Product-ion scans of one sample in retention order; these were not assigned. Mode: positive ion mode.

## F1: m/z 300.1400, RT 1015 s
strong (>30%): 283.1713
medium (5-30%): 99.1065 105.9485 109.0419 110.0218 124.9327 127.0119 178.9930 198.8477 235.7725 240.0034 241.0243 245.2072 258.0336 265.2129 272.1075 282.1745 286.9905
weak (<5%): 168.0003 171.1833

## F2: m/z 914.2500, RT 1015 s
strong (>30%): 355.1342 357.1029 431.0646 432.1212 433.0646 879.1979
medium (5-30%): 266.9614 268.9213 283.0610 340.9990 342.0223 343.0924 343.9261 356.0776 358.2176 359.0854 371.1555 373.2025 429.1329 430.0438 447.1697 503.9146 504.9886 506.2728 507.1831 579.2233 581.2032 655.1231 854.7074 856.1075 868.8629 872.1316 876.4563 877.3735 878.5671 887.9665

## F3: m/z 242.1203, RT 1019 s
strong (>30%): 182.1231 200.9510 224.1452 225.1292
medium (5-30%): 95.0887 105.9592 109.1244 123.0422 128.0582 149.1665 156.8465 183.1521 187.1852 198.9880 200.0974 207.1098 210.1997 223.2160
weak (<5%): 88.0938 124.0373 173.1116

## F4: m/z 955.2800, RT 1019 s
strong (>30%): 870.0360 895.0529 897.2526 918.4639 919.5600 926.5900 936.9467 937.7728
medium (5-30%): 515.5073 596.0370 620.3052 623.3176 628.7786 634.8626 685.5186 711.5473 719.2330 756.5055 769.6609 780.6306 802.0306 829.7630 847.6030 859.8430 870.9448 874.2590 878.6342 881.8929 895.8703 906.3852 909.9587 911.7990 913.4041 915.8676 924.2029 938.6096

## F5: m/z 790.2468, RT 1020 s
strong (>30%): 237.0793 281.0510 341.0179 355.0699 359.0285
medium (5-30%): 149.0448 223.0638 225.0428 266.9986 285.0096 299.0617 371.1013 415.0370 429.0876

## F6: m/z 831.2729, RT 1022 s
strong (>30%): 526.4909 746.2487 773.2927 812.6706 813.8155
medium (5-30%): 326.1345 351.6821 367.2000 383.0562 391.1741 443.3439 546.5821 558.5660 564.3376 569.2741 570.5348 585.4969 608.1984 619.5992 630.7178 656.4229 672.6982 689.5335 693.4155 695.5005 725.3455 737.0980 738.3392 755.7787 768.7578 770.6995 776.6801 786.7824 787.6664 794.5095 795.1259

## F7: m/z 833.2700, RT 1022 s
strong (>30%): 543.4529 713.5717 773.5820 815.4554
medium (5-30%): 281.0345 313.3557 355.1115 356.1033 369.2063 371.1936 432.4009 501.2942 514.2907 519.3264 547.5560 578.2417 586.4404 605.5392 617.5653 627.6497 631.6327 635.3487 649.4599 659.6882 661.5687 665.5287 684.7914 697.0002 703.3820 715.5297 717.2722 741.0333 765.3939 801.5858 806.9206 816.5280

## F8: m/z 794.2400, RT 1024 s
strong (>30%): 431.0476 505.0599 506.1373 507.0445 744.3660 745.1163 759.0588
medium (5-30%): 281.1417 282.0404 283.1220 285.1685 301.0291 343.0598 355.0877 357.0238 358.2505 359.2158 371.1047 373.1122 375.1086 429.1755 430.1055 432.1216 433.1222 446.3672 447.0908 448.0494 449.1245 504.1896 521.1918 523.1011 729.1179
weak (<5%): 374.1701 444.8929 520.1238 743.4229

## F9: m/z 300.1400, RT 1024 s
strong (>30%): 282.1537 283.1472
medium (5-30%): 111.0066 117.1271 127.1069 131.1010 137.1560 168.1669 205.1790 208.1571 214.8969 224.0673 230.1920 240.0910 241.0344 242.2656 254.3007 256.1819 265.1576

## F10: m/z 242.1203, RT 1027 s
strong (>30%): 182.0412 224.1075 225.1450
medium (5-30%): 97.1160 106.0245 123.0538 169.1005 180.8759 183.0005 196.1113 199.1990 207.2610 214.2545
weak (<5%): 215.1805

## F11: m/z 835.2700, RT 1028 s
strong (>30%): 816.5511 817.5883 818.6600
medium (5-30%): 195.0961 306.2562 329.1981 356.2537 443.3432 485.4473 562.4923 573.5802 595.3856 601.3129 621.5919 623.2897 635.5151 636.5376 662.7522 681.5930 699.6320 705.5056 715.8275 719.2256 722.0522 731.5636 747.6057 748.3348 749.2991 750.3338 772.4557 776.6136 782.5579 798.1703 799.8843 807.9581 809.1378

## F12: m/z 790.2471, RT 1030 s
strong (>30%): 237.0793 281.0511 341.0175 355.0695 359.0282
medium (5-30%): 147.0660 149.0447 221.0828 223.0639 225.0422 266.9987 285.0099 299.0619 311.0990 415.0374 429.0892
weak (<5%): 421.8102

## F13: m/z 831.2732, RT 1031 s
strong (>30%): 572.5237 769.7202 771.0292 771.6663 772.5983 773.7260 787.9894 812.5220 813.6740
medium (5-30%): 252.1557 359.3062 536.6868 553.2969 587.4751 613.3240 617.4297 644.1475 657.3990 673.6007 687.4568 695.2901 701.4561 709.6128 714.9669 717.2210 721.9156 742.8001 746.1694 767.5074 768.3362 795.2056 796.4963 799.7557 801.8373 814.5785 822.3902

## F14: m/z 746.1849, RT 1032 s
strong (>30%): 223.0636 281.0511 285.0098 299.0616 355.0698
medium (5-30%): 149.0446 207.0328 225.0428 266.9988 341.0173 359.0287 400.9843
weak (<5%): 415.0363 429.0856

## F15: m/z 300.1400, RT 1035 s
strong (>30%): 168.0579 240.0728 241.1481 258.2035 282.1791 283.1463
medium (5-30%): 113.0985 122.0531 124.0815 156.1615 160.1149 171.9735 177.1036 192.9588 198.1981 199.0847 211.9965 236.7629 238.9373 264.3010 265.2656
weak (<5%): 169.2054 271.3132

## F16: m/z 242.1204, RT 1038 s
strong (>30%): 182.0223 183.0730 223.9962 225.2166
medium (5-30%): 106.1430 111.1070 113.0993 121.0716 123.0480 172.1500 181.0641 200.0461 205.2013 215.1237
weak (<5%): 128.0179 156.1118 165.1459 171.1248 199.1915 200.9631 206.2519 207.0584 213.1520

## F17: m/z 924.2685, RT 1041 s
strong (>30%): 285.0096 341.0174 355.0697 359.0284
medium (5-30%): 149.0448 221.0847 223.0639 225.0424 266.9988 281.0510 299.0616 371.1004 415.0356 429.0882

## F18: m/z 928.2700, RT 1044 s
strong (>30%): 357.0356 429.0757 430.0205 431.0101 892.3635 893.1245
medium (5-30%): 281.0093 282.1663 283.1213 285.0506 340.9129 342.0313 343.0626 354.9820 356.0985 358.0657 359.1429 371.1536 372.0852 373.0448 432.0864 432.9989 445.2253 446.1171 447.1766 448.1484 505.1119 653.3262 891.3691
weak (<5%): 267.0368 287.0138 449.1954 504.0661 521.2079

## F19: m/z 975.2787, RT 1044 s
strong (>30%): 360.1180 365.4189 371.2209 380.9417 720.5267 735.0394 746.7343 751.1949 753.1026 911.8327 915.8325 959.2598
medium (5-30%): 281.0798 302.2682 355.1472 489.5434 541.2804 636.2072 639.1600 641.6524 660.2820 679.2345 747.5238 753.9142 772.1043 829.7202 839.5616 859.6550 860.5829 861.8792 897.3027 931.0615 939.4592 940.5894 958.0397 960.0800

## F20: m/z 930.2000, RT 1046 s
strong (>30%): 431.0057 432.0042 432.9974 894.4686 895.1907
medium (5-30%): 283.0684 342.8738 355.2306 356.9530 358.0716 359.1032 430.0503 433.9453

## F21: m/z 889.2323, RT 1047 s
strong (>30%): 355.0708 429.1418 870.7523
medium (5-30%): 250.8402 281.0849 285.2366 324.9691 341.0335 421.2141 466.4814 486.2594 487.4301 493.2700 571.4976 585.5450 659.6733 671.8345 683.3115 731.1884 790.1295 798.6099 801.0300 802.0813 828.0565 828.9055 829.7975 831.8665 844.1501 845.4372 852.5908 854.6658 871.5510 872.9775
weak (<5%): 383.4449 477.3100 516.5390

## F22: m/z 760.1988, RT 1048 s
strong (>30%): 223.0637 281.0510 299.0614 355.0697
medium (5-30%): 149.0447 207.0318 225.0428 266.9988 285.0095 341.0175 359.0283 371.1007 429.0881
weak (<5%): 297.0823

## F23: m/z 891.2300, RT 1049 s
strong (>30%): 355.1713 431.2658 856.3417
medium (5-30%): 205.0848 281.0454 324.8384 343.2648 356.2058 357.2059 401.0559 416.2612 429.0637 430.2118 445.2827 448.8339 503.2673 504.2494 535.6245 563.5136 619.2938 630.6460 656.6299 674.7991 684.6244 710.4331 733.4662 806.1858 831.9517
weak (<5%): 341.1364 351.2203 415.1599 565.0157

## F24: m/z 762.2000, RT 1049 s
strong (>30%): 223.0637 225.0450 281.0508 285.0095 299.0613 355.0697 356.0703 357.0673
medium (5-30%): 149.0446 207.0331 224.0637 226.0425 227.0384 266.9992 268.0001 268.9953 282.0516 283.0481 286.0095 287.0073 300.0618 301.0591 341.0171 342.0178 343.0154 359.0287 360.0301 361.0254 429.0869 431.0866
weak (<5%): 371.0998 417.0345 430.0871

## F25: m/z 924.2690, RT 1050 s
strong (>30%): 281.0507 285.0093 341.0172 355.0693 359.0289
medium (5-30%): 149.0448 207.0298 221.0845 223.0636 225.0431 266.9984 299.0613 415.0326 429.0865
weak (<5%): 324.9856 371.1006

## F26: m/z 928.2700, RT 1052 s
strong (>30%): 430.1487 431.0940 893.0625
medium (5-30%): 268.8569 341.0555 343.0689 355.0577 356.0628 357.0829 358.1438 359.0189 371.1401 372.0962 373.1122 429.0820 432.0840 433.0383 445.1816 446.3174 447.1396 506.2610 521.1488 580.2488 655.0959 890.8093 891.7045
weak (<5%): 267.9756 342.1982 449.1279

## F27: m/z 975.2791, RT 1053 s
strong (>30%): 438.7261 543.4263 598.4933 715.5971 744.9388 915.1608 917.5446 956.8342 957.4940 959.0405
medium (5-30%): 209.0914 391.8581 415.0402 447.3871 505.2632 553.5427 572.2759 585.9836 611.3661 629.4135 687.4111 689.8242 743.4926 758.8497 771.1860 780.3529 787.5491 857.8533 887.9487 890.2752 912.0656 915.8704 928.4200 939.5936 947.6942 960.0196

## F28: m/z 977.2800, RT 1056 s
strong (>30%): 401.1506 551.4420 561.8151 587.4391 620.5173 687.7505 743.1871 791.5174 803.5360 827.0425 829.0414 835.8587 838.7487 841.7244 843.3787 914.8030 916.0375 938.0072 947.2223 959.7409
medium (5-30%): 227.1840 309.2307 419.3252 451.5316 459.4453 510.1859 565.1992 745.7401 763.2071 807.6653 879.2562 884.0422 889.4670 908.3731 916.7226 960.8956

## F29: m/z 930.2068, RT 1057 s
strong (>30%): 357.0669 431.1370 433.1210 434.1519 896.1979 912.7417 913.6786
medium (5-30%): 283.0871 358.0091 359.1631 429.0660 430.0618 435.0189 729.3514 846.2564 871.8853 894.6169 895.4256 901.4387

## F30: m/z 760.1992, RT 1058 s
strong (>30%): 223.0637 281.0511 299.0616 355.0699
medium (5-30%): 149.0448 207.0321 225.0429 266.9988 285.0096 341.0175 359.0284 371.1006 429.0885
weak (<5%): 297.0826

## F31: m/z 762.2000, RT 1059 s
strong (>30%): 223.0636 225.0446 281.0510 285.0096 299.0610 355.0695 356.0701 357.0670
medium (5-30%): 149.0446 207.0311 224.0636 226.0428 227.0381 266.9988 267.9981 268.9968 282.0510 283.0485 286.0100 287.0069 300.0616 301.0584 341.0170 342.0185 343.0151 359.0286 360.0281 361.0257 371.1007 429.0869 430.0894 431.0857
weak (<5%): 372.1018

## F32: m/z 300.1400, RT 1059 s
strong (>30%): 232.0136 282.1669 283.1214
medium (5-30%): 93.0199 131.9340 137.0216 152.0345 156.0272 159.0577 171.9641 225.0035 226.9378 228.1052 238.2452 240.1332 241.0932 257.9944 263.7415 265.0831
weak (<5%): 90.0789 114.0100 151.0914 154.0479 162.9135 243.9777

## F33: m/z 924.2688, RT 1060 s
strong (>30%): 285.0092 341.0180 355.0696 359.0283
medium (5-30%): 149.0451 149.0681 154.0192 221.1297 223.0641 225.0434 266.9995 281.0507 299.0595 339.3896 378.0576 429.0878 486.5008 489.3683 865.3597

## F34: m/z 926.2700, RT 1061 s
strong (>30%): 429.0267 430.0449 430.9706 890.9888
medium (5-30%): 250.9413 281.0945 282.9461 285.0117 340.9067 341.9873 343.0550 355.0575 356.0495 357.0624 358.9893 371.0089 372.0488 373.0698 445.1385 446.0021 447.0408 521.0717 653.0806 889.6804
weak (<5%): 327.0447 505.1252

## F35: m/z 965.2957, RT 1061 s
strong (>30%): 336.9893 930.2834 947.7263
medium (5-30%): 267.7286 338.0689 357.1731 439.9481 485.3046 545.2304 559.6598 573.3047 577.4860 617.4249 621.3912 634.2234 661.0342 686.7050 705.5602 707.2769 708.1622 760.7762 773.7740 775.6650 782.2097 818.2841 819.4145 844.2830 879.3478 880.6051 901.9580 903.4401 921.4136 929.6212 946.6876 948.5346 956.0206

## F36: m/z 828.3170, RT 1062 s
strong (>30%): 428.9747 667.0252
medium (5-30%): 341.0821 354.9496 445.0410 810.6682

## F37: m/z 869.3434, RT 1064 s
strong (>30%): 354.9822 486.1752 673.5123 720.6296 739.4198 781.7465 784.1232 795.8923 809.4100 811.2625 825.4062 833.1154 850.8370 851.6743 852.4706 854.0889
medium (5-30%): 325.0745 453.9967 519.0483 533.5187 563.1949 610.2458 628.4251 680.8755 702.0908 733.2800 733.9578 735.3284 747.4520 767.8084 769.7841 794.4587 805.8586 810.3304 824.0240 835.0186

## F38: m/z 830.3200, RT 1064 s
strong (>30%): 428.9547 430.0350 431.0908 668.0093 668.9064
medium (5-30%): 341.0736 342.0343 355.0270 356.0561 357.0568 360.1228 373.1313 446.1171 627.3654 645.1554 653.1555 725.6959 739.5094 745.2932 769.7314 779.4116 793.9711 795.7214 811.6270 812.4913 813.5165
weak (<5%): 311.2513 488.6929 647.5419 679.5721 794.9694 821.3898

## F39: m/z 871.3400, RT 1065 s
strong (>30%): 740.5318 751.4454 786.3942 811.8164 813.1010 824.7735 835.3197 852.7917 853.7904 860.5074
medium (5-30%): 193.9765 333.8218 399.2376 435.4041 447.2274 475.2948 599.7650 635.0263 657.5431 667.5883 670.4232 677.5703 683.3410 685.3571 718.9356 734.7496 737.6516 738.6964 755.3445 765.7940 769.7029 779.3824 825.8509 836.4138 849.0704 854.8110

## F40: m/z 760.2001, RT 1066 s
strong (>30%): 223.0637 281.0511 299.0616 355.0698
medium (5-30%): 207.0320 225.0428 266.9989 285.0096 341.0175 359.0284 371.1008 429.0885
weak (<5%): 149.0448 297.0820

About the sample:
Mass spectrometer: LTQ Velos ETD
Run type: blank
Method: LC-MS/MS lipidomics, positive mode
Study: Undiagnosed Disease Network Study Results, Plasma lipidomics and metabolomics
